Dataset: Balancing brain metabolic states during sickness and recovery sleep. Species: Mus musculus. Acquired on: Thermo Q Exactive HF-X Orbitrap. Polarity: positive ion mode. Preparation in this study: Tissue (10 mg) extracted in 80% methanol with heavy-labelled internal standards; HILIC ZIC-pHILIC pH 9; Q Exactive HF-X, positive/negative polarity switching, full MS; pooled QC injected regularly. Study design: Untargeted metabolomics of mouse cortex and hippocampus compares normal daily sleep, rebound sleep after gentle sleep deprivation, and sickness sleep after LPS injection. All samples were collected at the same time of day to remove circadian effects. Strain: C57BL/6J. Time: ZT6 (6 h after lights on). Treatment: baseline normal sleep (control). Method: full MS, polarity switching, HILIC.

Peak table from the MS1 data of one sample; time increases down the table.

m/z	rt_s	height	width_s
128.107	697	2.8e6	6
333.940	697	7.0e5	9
414.862	697	5.8e5	41
316.914	697	5.6e5	10
492.877	697	3.3e5	8
668.841	697	2.1e5	9
509.904	697	1.6e5	7
95.049	697	1.2e5	31
748.779	697	1.2e5	22
83.060	698	1.0e6	86
581.810	698	2.3e5	6
120.065	698	1.5e5	59
262.143	698	1.4e5	8
122.081	699	2.8e6	25
176.952	699	1.6e6	7
446.872	699	1.3e5	10
193.992	700	6.8e5	18
193.976	700	6.5e5	9
212.089	700	4.8e5	38
352.882	700	4.2e5	21
212.070	700	4.2e5	9
119.085	701	2.9e5	67
352.953	701	2.8e5	31
708.821	703	1.4e5	37
134.117	703	1.3e5	43
430.088	703	1.1e5	7
132.102	705	2.5e6	120
98.984	705	2.2e6	10
176.990	705	1.5e6	11
194.020	705	5.7e5	9
334.924	705	5.4e5	54
212.120	705	3.9e5	11
488.394	705	3.8e5	78
319.933	705	1.4e5	19
332.185	705	1.4e5	26
456.849	706	2.2e5	28
116.143	706	1.6e5	10
176.967	707	1.5e6	13
193.993	707	6.7e5	18
212.089	707	4.8e5	43
517.429	707	2.2e5	12
177.658	707	2.1e5	15
632.813	707	2.0e5	19
362.939	707	1.6e5	15
128.071	707	1.2e5	34
321.912	708	6.0e5	21
258.916	708	4.6e5	19
610.844	708	1.9e5	21
176.952	709	1.3e6	7
91.054	709	8.0e5	22
95.997	709	4.2e5	21
178.058	709	1.2e5	20
352.956	710	1.4e5	6
434.880	712	4.5e5	17
212.090	712	3.4e5	26
888.812	712	1.2e5	30
356.861	712	1.2e5	12
122.081	713	2.8e6	4
275.943	713	6.9e5	20
193.993	713	5.5e5	17
176.929	713	1.5e5	20
786.807	713	1.4e5	18
177.006	713	1.1e5	21
132.102	714	2.2e6	8
188.128	714	1.2e5	16
124.087	715	2.2e6	15
383.217	715	2.1e5	47
213.185	715	1.3e5	25
176.990	716	1.3e6	10
194.019	716	5.4e5	12
352.987	716	4.1e5	11
212.119	716	3.8e5	9
176.958	716	2.9e5	9
277.199	716	1.3e5	44
728.823	717	1.8e5	9
224.100	717	1.2e5	15
194.005	718	1.9e5	6
122.081	719	2.6e6	6
193.975	719	4.3e5	7
902.794	719	2.3e5	18
118.065	719	1.8e5	38
532.858	719	1.4e5	58
105.070	719	1.3e5	80
95.049	719	1.2e5	27
195.138	719	1.2e5	12
352.947	720	5.6e5	27
686.851	720	1.1e5	31
98.984	722	2.0e6	9
176.967	722	1.3e6	25
176.952	722	1.3e6	12
352.881	722	4.3e5	18
84.044	722	1.3e5	22
352.922	723	6.2e5	25
510.888	723	2.9e5	66
122.081	724	2.4e6	4
397.920	724	3.1e5	67
173.117	724	1.2e5	16
176.943	724	1.2e5	24
663.453	724	1.2e5	64
204.123	724	1.1e5	10
